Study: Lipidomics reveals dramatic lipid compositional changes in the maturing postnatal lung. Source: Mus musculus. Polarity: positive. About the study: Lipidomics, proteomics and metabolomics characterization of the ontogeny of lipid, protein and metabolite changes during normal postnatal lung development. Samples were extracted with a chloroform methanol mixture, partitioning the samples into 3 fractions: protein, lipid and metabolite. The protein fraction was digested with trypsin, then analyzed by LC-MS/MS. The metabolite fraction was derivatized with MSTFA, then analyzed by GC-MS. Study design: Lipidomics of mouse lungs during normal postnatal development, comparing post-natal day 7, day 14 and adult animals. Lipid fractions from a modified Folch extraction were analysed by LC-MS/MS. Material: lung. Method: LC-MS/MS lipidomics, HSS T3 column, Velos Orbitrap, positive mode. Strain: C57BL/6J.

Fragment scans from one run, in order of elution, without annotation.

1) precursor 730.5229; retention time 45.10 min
x = { 184.001, 184.962, 185.958, 671.446, 712.489 };
I = { 100.0, 25.2, 10.3, 2.8, 2.8 };

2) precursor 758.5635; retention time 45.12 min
x = { 183.985, 184.804, 281.093, 496.364, 502.362, 573.552, 617.575, 646.452, 699.545, 700.625, 740.514 };
I = { 100.0, 4.2, 2.2, 2.0, 2.0, 6.3, 11.6, 7.0, 4.6, 3.7, 11.5 };

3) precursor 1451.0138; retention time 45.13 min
x = { 678.519, 679.545, 754.755, 760.856, 772.871, 773.663, 787.527, 789.529, 855.300, 870.588, 1044.794, 1101.848, 1176.724, 1267.845 };
I = { 39.4, 34.0, 9.8, 10.1, 100.0, 88.1, 9.3, 9.3, 9.7, 14.5, 9.5, 35.9, 18.1, 12.2 };

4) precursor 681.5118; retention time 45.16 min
x = { 124.999, 184.072, 185.076, 186.076, 187.080 };
I = { 3.0, 100.0, 36.2, 33.4, 4.6 };

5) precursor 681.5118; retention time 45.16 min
x = { 184.008, 184.995, 185.987, 187.014 };
I = { 100.0, 44.5, 38.5, 6.7 };

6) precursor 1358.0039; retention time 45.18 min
x = { 678.521, 679.527, 680.515, 692.525, 693.519, 694.527, 861.696, 862.602, 863.580, 1298.004, 1298.979 };
I = { 66.7, 100.0, 54.4, 9.0, 13.7, 8.7, 2.3, 7.5, 5.8, 2.1, 6.8 };

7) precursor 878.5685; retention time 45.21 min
x = { 577.628, 599.386, 679.612, 693.607, 700.470, 737.739, 791.551, 792.457, 818.536, 819.497, 820.566, 832.424, 860.495, 861.342 };
I = { 15.5, 20.6, 16.7, 35.3, 19.1, 19.5, 100.0, 21.2, 42.7, 30.3, 14.3, 17.1, 34.7, 23.7 };

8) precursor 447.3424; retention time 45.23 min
x = { 99.060, 141.065, 149.009, 289.049, 307.129 };
I = { 14.3, 54.2, 3.7, 100.0, 18.2 };

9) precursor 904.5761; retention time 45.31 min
x = { 599.606, 605.718, 626.557, 644.768, 679.620, 719.581, 763.662, 787.458, 817.622, 841.543, 844.594, 846.664, 886.621, 887.978 };
I = { 56.9, 45.2, 59.5, 61.3, 35.4, 81.2, 37.6, 45.3, 78.8, 33.7, 54.9, 63.7, 100.0, 68.8 };

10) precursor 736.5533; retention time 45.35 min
x = { 184.075, 185.058, 186.057, 376.337, 496.259, 549.566, 550.853, 551.637, 583.606, 595.496, 678.492, 679.290, 718.581, 719.502 };
I = { 100.0, 17.5, 9.9, 9.7, 5.5, 6.1, 7.3, 6.1, 7.7, 49.9, 68.5, 5.7, 22.4, 6.8 };

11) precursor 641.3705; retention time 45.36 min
x = { 112.971, 146.981, 184.072, 205.807, 211.863, 260.188, 287.240, 483.566, 495.437, 498.076, 517.418, 539.479, 615.205 };
I = { 5.0, 100.0, 8.3, 5.0, 4.7, 4.1, 4.5, 4.6, 34.1, 4.7, 16.0, 4.9, 4.9 };

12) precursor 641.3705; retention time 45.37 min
x = { 146.938, 194.988, 341.241, 413.177, 495.441, 517.400, 518.080, 623.442, 624.352 };
I = { 2.8, 11.7, 4.4, 2.9, 9.9, 100.0, 8.1, 11.6, 2.1 };

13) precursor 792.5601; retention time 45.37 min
x = { 184.072, 185.076, 310.272, 385.271, 575.499, 651.530 };
I = { 100.0, 3.9, 10.4, 27.5, 19.3, 2.9 };

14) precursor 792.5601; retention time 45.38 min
x = { 184.024, 310.280, 385.239, 386.043, 388.203, 406.343, 408.252, 437.226, 575.497, 607.611, 651.516, 734.498, 774.520, 775.570 };
I = { 17.5, 16.5, 100.0, 3.1, 3.1, 3.1, 18.9, 4.6, 65.1, 10.2, 21.4, 2.9, 27.9, 3.1 };

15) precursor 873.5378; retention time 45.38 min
x = { 184.049, 327.325, 343.230, 575.549, 601.475, 602.613, 603.397, 613.462, 674.495, 678.557, 679.514, 688.654, 855.540, 856.517 };
I = { 20.5, 4.0, 5.9, 4.8, 4.4, 11.2, 2.7, 100.0, 3.4, 10.7, 29.0, 19.4, 8.3, 3.9 };

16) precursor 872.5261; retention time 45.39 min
x = { 183.976, 486.248, 487.389, 488.365, 530.624, 548.553, 601.543, 612.552, 678.570, 687.636, 854.579 };
I = { 32.2, 6.6, 6.1, 3.0, 3.7, 2.4, 19.9, 2.3, 100.0, 37.9, 9.9 };

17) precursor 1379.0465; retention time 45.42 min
x = { 678.488, 683.615, 692.583, 700.615, 701.518, 715.590, 861.494, 862.248 };
I = { 85.3, 2.7, 7.6, 4.0, 73.6, 3.9, 100.0, 3.7 };

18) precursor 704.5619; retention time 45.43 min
x = { 124.999, 184.072, 185.075, 186.076, 187.079 };
I = { 2.8, 100.0, 26.2, 17.7, 2.9 };

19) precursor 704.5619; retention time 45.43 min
x = { 184.015, 185.023, 186.022, 187.063, 686.567 };
I = { 100.0, 34.5, 26.1, 4.1, 16.4 };

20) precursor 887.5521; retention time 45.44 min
x = { 469.380, 625.535, 626.535, 627.530, 701.672, 702.568, 869.523 };
I = { 2.7, 3.8, 7.3, 48.6, 11.1, 100.0, 6.1 };

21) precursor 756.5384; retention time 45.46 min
x = { 183.989, 184.965, 185.996, 261.932, 573.506, 601.603, 615.572, 645.544, 697.476, 738.515 };
I = { 100.0, 26.9, 12.2, 5.7, 2.1, 3.8, 12.4, 2.4, 12.5, 11.4 };

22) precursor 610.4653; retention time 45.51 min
x = { 184.027, 184.995, 186.072, 355.046, 590.508, 591.619, 592.451, 593.300 };
I = { 11.9, 4.5, 2.5, 15.7, 3.3, 2.7, 100.0, 2.8 };

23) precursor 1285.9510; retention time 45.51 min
x = { 104.106, 124.999, 184.072, 590.450, 608.461, 678.502 };
I = { 12.6, 3.0, 100.0, 3.3, 15.0, 4.9 };

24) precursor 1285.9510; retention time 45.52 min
x = { 590.541, 608.480, 622.486, 678.490, 692.521, 781.573, 791.559, 1226.805 };
I = { 10.9, 50.5, 7.6, 100.0, 6.2, 40.7, 3.6, 2.2 };

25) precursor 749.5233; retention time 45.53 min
x = { 183.975, 184.947, 339.279, 364.183, 365.309, 497.337, 563.508, 564.514, 608.498, 690.480, 691.485, 713.587, 731.498, 749.530 };
I = { 100.0, 22.1, 11.1, 11.4, 8.0, 11.3, 8.5, 54.6, 15.2, 7.4, 23.6, 6.7, 51.7, 6.0 };

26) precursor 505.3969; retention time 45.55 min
x = { 151.062, 275.328, 298.264, 318.248, 347.087, 445.473, 446.261, 447.335, 459.179, 460.418, 470.337, 474.690, 487.359, 489.071 };
I = { 16.2, 14.4, 14.3, 22.6, 14.2, 16.2, 23.3, 14.7, 57.9, 100.0, 18.8, 13.4, 90.7, 42.3 };

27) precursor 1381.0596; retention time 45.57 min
x = { 678.489, 679.525, 680.505, 684.541, 692.540, 693.545, 694.450, 701.576, 702.576, 703.563, 716.664, 861.522, 862.571, 863.574 };
I = { 51.6, 80.6, 31.7, 2.8, 5.7, 6.4, 4.2, 43.9, 67.6, 32.9, 4.9, 45.2, 100.0, 52.9 };

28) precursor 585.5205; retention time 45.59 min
x = { 157.070, 171.061, 173.137, 187.172, 201.193, 203.134, 269.249, 271.272, 281.179, 287.159, 299.287, 353.305, 395.277, 567.333 };
I = { 8.0, 10.6, 6.4, 7.6, 9.0, 33.8, 100.0, 12.4, 24.7, 19.0, 14.6, 8.9, 6.8, 14.9 };

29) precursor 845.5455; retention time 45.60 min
x = { 183.946, 184.947, 269.175, 461.247, 505.220, 559.374, 585.509, 651.625, 659.596, 660.641, 673.569, 758.524, 827.562 };
I = { 17.4, 2.5, 3.3, 2.7, 10.6, 5.4, 100.0, 2.1, 2.1, 15.1, 7.3, 2.2, 5.6 };

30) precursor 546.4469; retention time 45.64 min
x = { 141.133, 413.144, 428.397, 445.146, 446.179, 447.294, 483.353, 487.325, 488.340, 502.998, 511.518, 528.381, 529.436, 546.446 };
I = { 2.1, 3.2, 2.1, 2.6, 2.1, 100.0, 4.7, 6.6, 4.9, 3.8, 3.4, 11.7, 17.5, 15.5 };

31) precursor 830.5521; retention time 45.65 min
x = { 183.982, 184.985, 186.035, 645.444, 689.608, 743.463, 771.511, 812.569 };
I = { 100.0, 22.7, 8.7, 10.0, 3.1, 6.6, 11.1, 5.5 };

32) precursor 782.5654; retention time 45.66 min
x = { 184.001, 207.939, 359.344, 487.432, 565.594, 597.475, 641.517, 664.488, 695.548, 700.496, 723.490, 724.483, 764.542, 765.668 };
I = { 78.6, 2.5, 2.5, 3.1, 2.5, 7.0, 100.0, 3.8, 2.9, 8.6, 11.1, 17.9, 10.7, 2.3 };

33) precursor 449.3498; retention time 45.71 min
x = { 85.119, 86.091, 99.079, 100.020, 141.079, 142.081, 143.103, 289.115, 290.165, 291.133, 307.274, 308.165, 309.139, 431.417 };
I = { 30.1, 12.3, 22.5, 12.8, 76.5, 64.4, 15.4, 46.9, 99.6, 100.0, 7.8, 22.5, 24.5, 14.7 };

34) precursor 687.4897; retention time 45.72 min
x = { 154.925, 184.004, 194.959, 210.972, 239.184, 295.184, 375.193, 376.188, 393.206, 394.188, 431.239, 449.250, 551.522, 552.491 };
I = { 35.9, 7.5, 6.2, 26.0, 12.1, 10.1, 100.0, 7.5, 97.3, 8.1, 10.2, 34.5, 88.4, 13.0 };

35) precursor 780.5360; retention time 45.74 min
x = { 183.987, 184.982, 185.956, 262.037, 422.211, 563.468, 593.532, 621.494, 622.448, 623.614, 639.499, 721.398, 734.567, 762.536 };
I = { 100.0, 22.1, 7.0, 4.7, 33.6, 67.1, 10.8, 3.6, 7.5, 20.0, 10.3, 13.6, 3.1, 14.1 };

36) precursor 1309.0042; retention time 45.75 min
x = { 590.505, 608.449, 622.552, 683.605, 701.535, 715.559, 791.508, 804.642 };
I = { 12.1, 49.9, 4.8, 2.2, 100.0, 2.2, 56.5, 30.1 };

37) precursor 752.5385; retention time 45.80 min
x = { 184.013, 185.151, 364.199, 389.335, 392.210, 496.500, 497.389, 498.417, 611.499, 623.571, 692.416, 693.529, 734.516, 735.464 };
I = { 100.0, 2.8, 12.2, 6.7, 4.6, 2.5, 4.6, 7.4, 29.4, 4.1, 2.3, 19.0, 13.1, 3.3 };

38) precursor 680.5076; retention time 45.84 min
x = { 124.999, 184.072, 185.076, 186.076 };
I = { 2.5, 100.0, 29.2, 13.5 };

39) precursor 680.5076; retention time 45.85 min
x = { 184.015, 185.019, 185.993 };
I = { 100.0, 33.3, 16.0 };

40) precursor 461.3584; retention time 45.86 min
x = { 85.091, 99.075, 141.073, 148.890, 155.106, 167.038, 289.108, 303.121, 306.166, 307.140, 321.184, 401.279, 429.433, 443.398 };
I = { 30.7, 25.7, 46.6, 11.3, 25.3, 10.4, 46.3, 32.2, 3.1, 100.0, 70.5, 4.5, 3.9, 11.1 };

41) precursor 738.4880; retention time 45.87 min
x = { 93.070, 95.085, 184.072, 185.076, 311.256, 312.259, 313.261, 334.352, 595.470, 596.471, 597.474 };
I = { 2.0, 3.9, 100.0, 12.1, 10.8, 10.0, 9.0, 2.0, 4.9, 5.5, 46.9 };

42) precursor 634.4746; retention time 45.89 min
x = { 184.004, 616.452, 617.502 };
I = { 18.0, 100.0, 11.3 };

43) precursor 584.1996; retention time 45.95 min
x = { 237.025, 237.998, 239.021, 313.083, 373.053, 534.419, 535.101 };
I = { 17.5, 6.8, 11.5, 2.2, 5.3, 7.5, 100.0 };

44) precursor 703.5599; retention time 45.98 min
x = { 184.001, 185.005, 186.004, 685.541 };
I = { 100.0, 28.3, 13.7, 16.3 };

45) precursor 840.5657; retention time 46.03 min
x = { 184.093, 568.371, 569.322, 570.390, 583.905, 623.511, 654.717, 655.629, 656.479, 699.595, 781.594, 808.599, 822.636, 823.555 };
I = { 16.4, 4.2, 8.2, 22.5, 3.1, 4.5, 5.1, 100.0, 3.4, 3.7, 4.5, 11.0, 15.4, 4.9 };

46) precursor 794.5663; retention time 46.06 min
x = { 183.997, 194.923, 339.239, 437.226, 577.579, 609.514, 623.486, 653.570, 713.513, 735.543, 736.534, 776.512 };
I = { 77.4, 2.4, 31.0, 3.2, 2.3, 100.0, 14.9, 7.4, 7.1, 2.7, 2.7, 7.2 };

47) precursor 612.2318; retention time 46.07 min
x = { 141.045, 225.242, 238.973, 269.239, 281.323, 282.268, 355.119, 356.027, 357.029, 371.381, 372.363, 535.212, 593.480, 594.574 };
I = { 16.6, 39.4, 19.0, 26.1, 73.7, 23.1, 33.7, 35.0, 100.0, 21.0, 14.4, 25.3, 58.7, 48.1 };

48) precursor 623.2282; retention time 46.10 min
x = { 145.039, 159.006, 184.058, 201.194, 293.216, 313.232, 337.263, 339.332, 367.000, 531.068, 567.331, 577.551, 604.515, 605.518 };
I = { 19.0, 19.2, 22.3, 22.6, 30.2, 82.3, 26.1, 37.9, 55.7, 23.2, 100.0, 19.3, 51.1, 86.0 };

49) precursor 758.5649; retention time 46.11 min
x = { 183.924, 280.959, 573.510, 601.468, 617.460, 618.381, 699.604, 715.357, 740.501 };
I = { 100.0, 2.9, 2.5, 2.5, 23.7, 2.6, 3.1, 12.7, 7.4 };

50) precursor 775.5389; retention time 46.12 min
x = { 184.013, 339.288, 450.340, 548.324, 576.569, 589.519, 590.548, 593.450, 634.474, 716.520, 717.468, 757.546, 758.628, 775.535 };
I = { 77.2, 46.4, 12.7, 7.8, 11.1, 8.7, 100.0, 21.0, 11.3, 52.7, 83.7, 38.9, 12.9, 11.2 };

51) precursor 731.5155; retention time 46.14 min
x = { 184.072, 185.075, 186.076 };
I = { 100.0, 17.8, 10.4 };

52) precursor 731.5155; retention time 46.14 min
x = { 184.024, 185.000, 185.991, 311.205, 339.311, 572.538, 590.576, 672.547, 702.097, 713.584, 714.414 };
I = { 100.0, 16.8, 11.4, 2.8, 17.4, 2.1, 10.0, 3.8, 3.2, 31.0, 3.1 };

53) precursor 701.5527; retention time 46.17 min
x = { 183.983, 184.949, 684.607 };
I = { 100.0, 16.2, 12.7 };

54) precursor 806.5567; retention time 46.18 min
x = { 183.983, 185.007, 186.007, 341.327, 385.246, 386.225, 589.605, 621.469, 649.474, 661.564, 665.542, 747.466, 760.546, 788.564 };
I = { 100.0, 19.1, 5.8, 4.2, 8.8, 9.9, 3.1, 6.6, 8.3, 11.7, 4.8, 4.2, 3.2, 15.5 };

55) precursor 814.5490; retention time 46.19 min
x = { 184.016, 185.043, 544.441, 627.549, 628.606, 629.554, 630.362, 645.535, 673.588, 756.531, 771.659, 796.634, 797.656, 814.548 };
I = { 38.3, 6.5, 2.2, 14.6, 15.9, 100.0, 4.4, 2.1, 16.5, 2.2, 2.2, 14.5, 2.9, 2.4 };

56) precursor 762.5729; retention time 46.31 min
x = { 183.963, 184.913, 376.273, 402.233, 496.284, 522.113, 575.643, 576.505, 577.505, 590.496, 609.567, 621.450, 704.528, 744.619 };
I = { 100.0, 6.4, 6.4, 3.0, 2.9, 3.4, 4.3, 5.6, 34.7, 3.0, 6.9, 29.2, 27.1, 11.1 };

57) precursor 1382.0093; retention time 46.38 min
x = { 678.527, 679.498, 680.450, 692.506, 693.607, 704.541, 705.518, 718.545, 719.562, 861.647, 862.578, 887.671, 888.588, 1323.940 };
I = { 100.0, 70.8, 2.0, 15.1, 10.3, 96.4, 82.0, 11.2, 13.0, 5.9, 6.8, 5.7, 5.7, 6.1 };

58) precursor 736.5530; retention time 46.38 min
x = { 121.100, 124.999, 184.072, 185.076, 186.076, 311.256, 595.469 };
I = { 2.8, 2.2, 100.0, 12.3, 6.7, 12.0, 7.3 };

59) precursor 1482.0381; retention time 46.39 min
x = { 678.451, 679.528, 704.491, 705.502, 718.589, 719.564, 778.534, 779.587, 792.631, 793.621, 804.549, 805.581, 962.620, 1423.949 };
I = { 19.8, 13.7, 73.1, 64.0, 11.7, 10.3, 91.9, 100.0, 10.3, 12.9, 24.8, 28.9, 6.1, 10.5 };

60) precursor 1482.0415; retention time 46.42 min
x = { 678.471, 692.567, 704.505, 705.244, 718.492, 778.512, 779.442, 792.527, 804.508, 818.529, 887.642, 961.656, 1423.004 };
I = { 16.4, 2.7, 70.4, 2.6, 9.1, 100.0, 2.8, 13.3, 20.8, 3.5, 4.5, 5.8, 5.0 };

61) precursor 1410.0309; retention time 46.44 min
x = { 704.539, 705.543, 706.516, 718.542, 719.525, 720.517, 887.633, 888.576, 889.697, 1350.997 };
I = { 71.0, 100.0, 66.6, 10.1, 13.9, 9.7, 3.8, 6.4, 3.9, 6.5 };

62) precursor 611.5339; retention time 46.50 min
x = { 135.157, 185.143, 203.141, 225.208, 263.286, 269.192, 281.172, 289.319, 307.299, 355.059, 356.054, 357.072, 593.436, 594.366 };
I = { 20.8, 18.0, 29.9, 34.8, 20.2, 100.0, 52.1, 24.4, 77.5, 97.7, 86.4, 38.1, 70.9, 20.7 };

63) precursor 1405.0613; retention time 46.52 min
x = { 678.581, 701.559, 702.587, 703.780, 704.578, 705.560, 715.689, 716.596, 718.530, 719.542, 728.645, 887.608, 888.577, 889.273 };
I = { 5.1, 72.4, 61.3, 4.2, 90.8, 67.8, 3.6, 4.3, 8.6, 8.4, 7.0, 100.0, 83.4, 3.8 };

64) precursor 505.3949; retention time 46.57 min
x = { 121.916, 155.148, 221.042, 252.131, 281.114, 283.058, 294.301, 407.879, 415.033, 417.026, 459.326, 460.314, 487.277, 488.166 };
I = { 23.7, 23.1, 37.2, 26.1, 49.6, 86.7, 29.9, 31.9, 28.5, 38.2, 25.6, 80.5, 100.0, 33.5 };

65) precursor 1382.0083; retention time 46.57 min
x = { 678.484, 679.488, 692.495, 703.905, 704.526, 705.480, 718.505, 861.627, 887.521, 1322.999 };
I = { 89.8, 2.2, 14.3, 4.2, 100.0, 2.5, 12.0, 5.3, 7.5, 5.8 };

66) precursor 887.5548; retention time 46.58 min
x = { 104.107, 126.082, 184.072, 185.074, 297.258, 313.272, 315.267, 317.059, 371.291, 390.464, 627.531, 702.548, 704.517, 717.235 };
I = { 3.4, 2.2, 100.0, 3.6, 4.1, 13.8, 4.3, 3.3, 16.8, 2.6, 16.5, 21.2, 13.8, 2.6 };

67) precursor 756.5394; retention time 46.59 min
x = { 183.978, 185.018, 185.974, 407.303, 573.485, 599.493, 615.558, 697.475, 738.412, 739.594 };
I = { 100.0, 21.8, 13.4, 2.5, 4.6, 51.1, 10.2, 28.9, 4.6, 2.1 };

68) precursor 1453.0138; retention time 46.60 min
x = { 704.578, 705.631, 719.599, 746.426, 748.473, 749.611, 752.569, 762.580, 774.484, 775.647, 932.628, 1101.307, 1101.942, 1103.005 };
I = { 76.0, 60.3, 6.9, 8.8, 100.0, 60.4, 10.5, 14.1, 8.2, 12.3, 11.3, 10.3, 7.0, 11.4 };

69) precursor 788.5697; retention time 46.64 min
x = { 184.008, 184.930, 477.269, 478.268, 601.504, 602.500, 603.540, 605.424, 645.482, 646.510, 647.496, 648.359, 728.563, 770.565 };
I = { 84.6, 3.2, 4.9, 5.5, 5.1, 5.2, 39.7, 2.5, 7.2, 11.6, 100.0, 3.1, 3.6, 5.5 };

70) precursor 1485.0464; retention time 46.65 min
x = { 679.554, 704.593, 705.554, 706.548, 707.535, 719.559, 778.579, 779.519, 780.554, 781.580, 793.742, 794.711, 795.698, 1426.055 };
I = { 8.5, 35.9, 69.0, 56.7, 27.1, 9.0, 29.6, 94.4, 100.0, 67.4, 9.0, 14.1, 10.7, 12.5 };

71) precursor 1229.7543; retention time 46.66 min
x = { 444.317, 705.567, 706.558, 771.905, 808.740, 809.642, 856.145, 938.562, 939.332, 972.598, 1137.879, 1151.977, 1199.766, 1211.950 };
I = { 12.6, 10.4, 10.7, 6.9, 9.9, 15.5, 14.8, 100.0, 15.3, 6.9, 25.3, 12.2, 6.4, 15.2 };

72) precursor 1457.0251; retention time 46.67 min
x = { 678.508, 679.504, 680.559, 704.482, 705.448, 718.531, 753.693, 754.521, 768.579, 778.609, 779.616, 780.611, 937.543, 1398.926 };
I = { 11.8, 9.8, 7.4, 100.0, 3.6, 11.6, 4.0, 98.7, 12.4, 6.6, 17.0, 13.6, 5.6, 8.1 };

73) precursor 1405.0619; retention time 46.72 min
x = { 683.540, 701.565, 704.481, 705.490, 715.521, 718.543, 884.744, 887.545, 888.473 };
I = { 2.7, 66.5, 85.6, 2.1, 3.8, 8.3, 2.3, 100.0, 2.4 };

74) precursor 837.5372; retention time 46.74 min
x = { 183.988, 447.275, 568.356, 651.551, 652.495, 653.535, 654.322, 697.630, 779.612, 806.642, 820.624 };
I = { 17.9, 2.2, 8.9, 6.8, 11.0, 100.0, 4.1, 3.1, 5.2, 2.5, 10.4 };

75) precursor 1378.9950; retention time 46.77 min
x = { 627.839, 675.669, 677.527, 678.451, 683.520, 692.605, 701.522, 704.632, 705.544, 861.537, 887.610, 1302.879 };
I = { 2.5, 10.2, 5.8, 75.5, 4.3, 7.0, 71.3, 7.6, 2.1, 100.0, 17.7, 2.3 };

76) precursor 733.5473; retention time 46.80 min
x = { 184.038, 185.094, 575.472, 576.537, 577.367, 621.563, 674.471, 715.543 };
I = { 100.0, 15.9, 8.2, 71.1, 4.2, 3.5, 5.9, 5.2 };

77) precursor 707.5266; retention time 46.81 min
x = { 124.999, 184.072, 185.076, 186.076, 187.080 };
I = { 2.7, 100.0, 29.3, 20.8, 2.7 };

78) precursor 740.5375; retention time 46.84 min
x = { 183.996, 265.262, 364.169, 377.258, 476.226, 530.584, 568.682, 571.548, 599.457, 604.605, 617.504, 681.548, 722.469, 723.540 };
I = { 46.9, 3.6, 6.4, 7.7, 3.5, 2.9, 3.3, 8.4, 100.0, 7.9, 7.0, 13.3, 28.3, 3.6 };

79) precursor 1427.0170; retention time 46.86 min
x = { 543.506, 664.536, 705.578, 706.505, 721.597, 723.416, 726.688, 798.652, 888.727, 904.454, 1075.601, 1170.744, 1367.063, 1368.165 };
I = { 14.5, 32.8, 16.5, 38.8, 50.6, 100.0, 50.7, 15.9, 19.3, 13.2, 12.4, 18.6, 15.6, 12.4 };

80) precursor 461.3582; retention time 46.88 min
x = { 83.082, 99.105, 113.102, 141.043, 148.946, 155.035, 167.015, 287.878, 289.076, 301.315, 303.059, 307.102, 321.129 };
I = { 10.8, 45.2, 3.0, 82.1, 8.8, 48.3, 4.1, 2.7, 100.0, 2.1, 62.0, 56.5, 46.8 };

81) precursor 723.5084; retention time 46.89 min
x = { 146.981, 184.072, 185.075, 186.077, 500.484, 518.490, 540.470, 664.461 };
I = { 16.8, 36.8, 8.7, 5.9, 2.2, 2.3, 100.0, 24.2 };

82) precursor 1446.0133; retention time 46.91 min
x = { 559.599, 704.550, 705.518, 718.614, 741.321, 742.506, 743.242, 756.498, 757.367, 766.625, 767.602, 877.585, 925.939, 1387.005 };
I = { 3.8, 100.0, 3.9, 18.5, 6.7, 84.2, 3.8, 19.1, 4.7, 4.9, 4.2, 7.3, 4.7, 9.8 };

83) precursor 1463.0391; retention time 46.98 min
x = { 704.488, 705.597, 718.446, 719.604, 734.567, 758.664, 759.637, 772.636, 773.678, 784.616, 887.337, 894.479, 911.452, 1205.948 };
I = { 100.0, 37.1, 14.4, 46.7, 35.1, 43.8, 62.5, 33.6, 16.1, 14.7, 9.1, 31.8, 14.6, 8.3 };

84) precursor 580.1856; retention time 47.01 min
x = { 184.045, 193.153, 239.041, 240.122, 241.243, 248.219, 265.231, 266.185, 281.324, 503.348, 504.404, 505.526, 521.246, 562.422 };
I = { 61.4, 8.9, 18.0, 31.4, 12.9, 12.8, 31.3, 61.4, 8.0, 11.7, 10.8, 8.1, 10.7, 100.0 };

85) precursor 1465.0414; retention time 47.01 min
x = { 704.594, 705.745, 718.471, 719.419, 729.727, 732.651, 750.952, 760.746, 761.519, 762.349, 896.417, 1165.708, 1209.013, 1406.255 };
I = { 100.0, 57.6, 21.9, 14.0, 11.6, 11.2, 10.7, 23.7, 22.3, 28.9, 72.5, 32.5, 13.1, 27.4 };

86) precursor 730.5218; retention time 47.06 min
x = { 184.013, 185.001, 185.974, 712.465 };
I = { 100.0, 25.6, 12.4, 3.0 };

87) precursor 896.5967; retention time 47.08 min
x = { 183.992, 184.986, 186.077, 585.422, 586.342, 711.689, 713.542, 836.628, 878.652 };
I = { 100.0, 25.4, 8.1, 2.4, 2.4, 9.6, 2.4, 2.8, 6.3 };

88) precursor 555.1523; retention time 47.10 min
x = { 124.164, 137.141, 151.167, 152.121, 237.009, 238.032, 239.067, 240.105, 241.259, 242.224, 505.178, 506.102, 537.391, 538.130 };
I = { 5.6, 5.0, 4.1, 4.8, 95.6, 91.7, 100.0, 98.0, 27.9, 10.9, 7.9, 58.4, 28.3, 49.0 };

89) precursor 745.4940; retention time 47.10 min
x = { 184.043, 194.932, 415.194, 489.227, 507.279, 551.516, 573.504, 591.510, 671.463, 689.500, 727.483 };
I = { 29.4, 100.0, 2.7, 6.4, 6.9, 79.8, 50.0, 7.3, 5.8, 5.8, 12.9 };

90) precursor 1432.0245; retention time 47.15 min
x = { 704.484, 705.263, 718.588, 728.483, 729.143, 742.614, 887.649, 911.577, 1373.035 };
I = { 92.6, 3.4, 13.4, 100.0, 2.5, 15.1, 3.2, 3.6, 8.1 };

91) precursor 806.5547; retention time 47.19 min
x = { 184.018, 185.039, 186.027, 480.357, 589.529, 746.612, 788.613 };
I = { 100.0, 16.9, 4.4, 3.8, 13.1, 2.3, 14.5 };
